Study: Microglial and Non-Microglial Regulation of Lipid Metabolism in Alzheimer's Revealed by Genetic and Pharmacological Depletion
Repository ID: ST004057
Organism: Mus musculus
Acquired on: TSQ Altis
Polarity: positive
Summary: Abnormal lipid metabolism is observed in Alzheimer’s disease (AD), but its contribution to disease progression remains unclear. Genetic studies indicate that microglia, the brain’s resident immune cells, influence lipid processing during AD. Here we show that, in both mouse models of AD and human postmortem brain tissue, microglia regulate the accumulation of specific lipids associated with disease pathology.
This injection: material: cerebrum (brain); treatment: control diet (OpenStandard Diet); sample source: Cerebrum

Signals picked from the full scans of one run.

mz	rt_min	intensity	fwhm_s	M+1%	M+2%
729.2	5.81	1.2e5	6	-	-
856.7	5.82	8.5e5	3	56	-
855.7	5.82	5.3e5	3	-	-
764.2	5.82	2.3e5	6	-	-
929.7	5.84	5.3e5	3	27	16
751.1	5.84	1.7e5	6	-	-
748.2	5.84	1.6e5	18	-	-
929.1	5.84	1.6e5	6	-	-
828.7	5.85	5.7e5	4	53	-
827.7	5.85	5.0e5	4	-	-
824.6	5.85	1.4e5	53	-	-
610.8	5.85	1.3e5	11	-	-
691.4	5.85	1.3e5	15	-	-
810.5	5.86	9.3e5	3	-	-
601.5	5.86	6.3e5	4	59	-
809.5	5.86	4.2e5	3	-	-
752.6	5.88	9.7e5	6	58	-
603.5	5.88	4.2e5	3	-	-
984.8	5.88	2.6e5	4	54	-
730.2	5.88	1.6e5	8	-	-
802.1	5.88	1.5e5	7	-	-
731.1	5.88	1.4e5	11	-	-
985.3	5.88	1.4e5	7	-	-
984.2	5.88	1.3e5	4	-	-
959.7	5.89	3.0e5	3	-	-
958.8	5.89	2.5e5	4	-	-
710.3	5.89	1.9e5	11	-	-
778.4	5.89	1.7e5	20	-	-
744.9	5.89	1.4e5	10	-	-
991.5	5.91	2.8e5	6	-	-
659.6	5.91	1.9e5	10	-	-
616.4	5.91	1.5e5	7	-	-
993.6	5.91	1.3e5	10	-	-
993.1	5.91	1.3e5	6	-	-
948.7	5.92	5.3e5	4	49	-
947.7	5.92	5.0e5	5	-	-
743.6	5.92	4.9e5	5	-	-
738.7	5.92	3.1e5	6	-	-
946.7	5.92	2.6e5	5	-	-
752.1	5.92	1.7e5	9	-	-
837.8	5.92	1.3e5	8	-	-
706.6	5.92	1.2e5	14	-	-
865.7	5.93	5.4e5	3	55	-
723.3	5.93	2.1e5	14	-	-
635.3	5.93	1.3e5	30	-	-
981.1	5.95	2.3e5	4	64	-
830.8	5.96	7.7e5	3	50	-
700.7	5.96	3.0e5	3	-	-
663.5	5.96	1.3e5	22	-	-
756.6	5.97	6.6e5	5	-	-
647.1	5.97	3.6e5	3	34	-
646.5	5.97	2.6e5	13	-	-
916.7	5.97	1.3e5	24	-	-
827.7	5.99	7.1e5	3	64	17
720.0	5.99	1.2e5	6	-	-
745.7	6.00	7.0e5	3	-	-
746.6	6.00	6.7e5	3	55	-
625.4	6.00	2.0e5	17	-	-
980.5	6.00	1.7e5	3	-	-
739.5	6.01	1.1e6	3	-	-
738.5	6.01	7.6e5	9	-	-
805.3	6.01	1.7e5	5	-	-
676.2	6.03	9.2e5	5	35	-
675.5	6.03	5.2e5	3	-	-
969.7	6.03	4.0e5	3	34	26
969.1	6.03	2.8e5	5	-	-
968.4	6.03	1.6e5	9	-	-
967.8	6.03	1.6e5	7	-	-
899.7	6.03	1.5e5	13	-	-
876.7	6.04	2.3e5	7	-	-
878.1	6.04	1.5e5	5	-	-
839.1	6.04	1.3e5	4	-	-
879.6	6.04	1.2e5	7	-	-
796.6	6.05	1.4e6	3	40	-
779.3	6.05	2.3e5	10	-	-
635.2	6.05	2.0e5	10	-	-
958.0	6.05	1.9e5	4	58	-
749.2	6.05	1.9e5	22	-	-
637.3	6.05	1.5e5	12	57	-
777.6	6.07	5.5e5	3	73	-
776.8	6.07	3.3e5	6	-	-
713.3	6.07	1.4e5	13	-	-
716.7	6.08	7.2e5	6	-	-
715.5	6.08	5.8e5	3	-	-
716.3	6.09	6.6e5	3	56	-
936.7	6.09	2.1e5	3	-	-
937.6	6.09	2.1e5	6	-	-
709.4	6.09	1.5e5	18	-	-
809.4	6.09	1.4e5	5	-	-
689.5	6.09	1.4e5	20	-	-
719.5	6.09	1.4e5	27	-	-
721.4	6.09	1.3e5	8	-	-
844.8	6.09	1.3e5	12	-	-
643.8	6.09	1.3e5	13	-	-
852.3	6.09	1.3e5	9	-	-
683.5	6.11	5.1e5	5	58	-
933.8	6.11	3.2e5	5	56	30
616.9	6.11	1.2e5	6	-	-
701.5	6.12	4.6e5	3	32	-
700.6	6.12	4.0e5	3	-	-
903.8	6.12	3.2e5	4	69	-
671.3	6.12	1.4e5	15	-	-
750.4	6.13	5.7e5	3	-	-
747.6	6.13	2.0e5	9	-	-
945.7	6.13	1.7e5	13	-	-
605.1	6.13	1.3e5	7	-	-
976.8	6.15	4.3e5	5	96	-
714.6	6.15	3.4e5	3	-	-
724.7	6.15	2.9e5	3	-	-
791.8	6.15	2.7e5	4	-	-
976.0	6.15	2.4e5	5	-	-
713.9	6.15	2.2e5	3	-	-
998.8	6.16	1.8e5	8	-	-
722.0	6.16	1.6e5	10	-	-
675.1	6.16	1.6e5	5	-	-
857.7	6.17	6.5e5	3	-	-
857.1	6.17	2.0e5	5	-	-
686.5	6.17	1.8e5	9	-	-
688.1	6.17	1.4e5	14	-	-
711.8	6.17	1.4e5	8	-	-
837.8	6.17	1.3e5	5	-	-
648.5	6.19	5.8e5	4	49	-
777.1	6.19	1.3e5	6	-	-
673.9	6.20	5.9e5	6	-	-
942.5	6.20	3.6e5	5	52	30
661.5	6.20	1.5e5	22	-	-
943.8	6.20	1.3e5	11	78	-
704.5	6.20	1.3e5	25	-	-
840.6	6.21	1.6e6	3	50	-
839.6	6.21	4.9e5	3	-	-
726.4	6.21	1.8e5	14	-	-
709.5	6.23	5.2e5	4	-	-
710.6	6.23	4.4e5	6	-	-
708.5	6.23	2.6e5	30	-	-
633.0	6.23	1.5e5	10	-	-
844.6	6.23	1.3e5	29	-	-
883.8	6.23	1.3e5	20	-	-
687.0	6.23	1.3e5	17	-	-
617.4	6.24	4.9e5	3	-	-
616.6	6.24	4.3e5	3	-	-
625.4	6.24	1.3e5	17	-	-
697.5	6.25	4.2e5	3	57	-
938.8	6.25	3.4e5	4	86	-
602.5	6.25	2.7e5	6	-	-
699.5	6.25	1.8e5	10	-	-
938.0	6.25	1.5e5	5	-	-
676.1	6.25	1.2e5	6	-	-
927.8	6.27	4.0e5	6	53	-
754.2	6.27	3.2e5	4	-	-
926.8	6.27	1.4e5	11	-	-
701.3	6.27	1.3e5	5	-	-
785.3	6.27	1.3e5	5	-	-
759.6	6.28	4.9e5	3	-	-
842.7	6.28	4.2e5	7	-	-
763.4	6.28	1.8e5	15	-	-
942.5	6.29	2.4e5	6	-	-
690.6	6.29	2.4e5	3	-	-
773.4	6.29	2.0e5	10	-	-
691.4	6.29	1.9e5	17	-	-
701.9	6.29	1.3e5	5	-	-
784.6	6.31	4.9e5	18	-	-
909.8	6.31	4.8e5	6	51	16
913.8	6.31	1.8e5	63	-	-
732.5	6.31	1.6e5	25	-	-
857.8	6.32	1.3e6	3	64	23
856.9	6.32	3.3e5	5	-	-
779.1	6.32	1.9e5	8	-	-
856.4	6.32	1.9e5	7	-	-
614.4	6.32	1.4e5	33	-	-
885.8	6.33	5.6e5	3	47	-
805.8	6.33	2.0e5	10	-	-
850.1	6.33	1.4e5	8	-	-
641.2	6.33	1.4e5	11	-	-
706.6	6.33	1.3e5	16	-	-
654.4	6.35	4.3e5	3	-	-
653.5	6.35	3.5e5	4	-	-
989.7	6.35	2.5e5	6	46	-
673.4	6.35	1.8e5	9	-	-
627.3	6.35	1.7e5	34	-	-
622.9	6.35	1.4e5	6	-	-
656.2	6.35	1.3e5	6	-	-
810.5	6.36	6.5e5	5	-	-
809.6	6.36	6.3e5	3	-	-
941.0	6.36	2.0e5	4	-	-
940.5	6.36	1.9e5	3	-	-
685.2	6.36	1.5e5	20	48	-
846.7	6.36	1.5e5	8	-	-
610.4	6.36	1.3e5	23	-	-
825.7	6.37	6.2e5	4	43	25
824.7	6.37	3.1e5	3	-	-
828.5	6.37	1.7e5	22	-	-
845.5	6.37	1.3e5	30	-	-
787.6	6.39	1.1e6	3	-	-
763.6	6.39	2.6e5	41	-	-
778.1	6.39	2.0e5	8	-	-
613.1	6.39	1.9e5	13	51	-
820.3	6.39	1.4e5	6	-	-
823.3	6.39	1.3e5	13	-	-
611.7	6.39	1.2e5	7	-	-
731.4	6.40	3.4e5	9	-	-
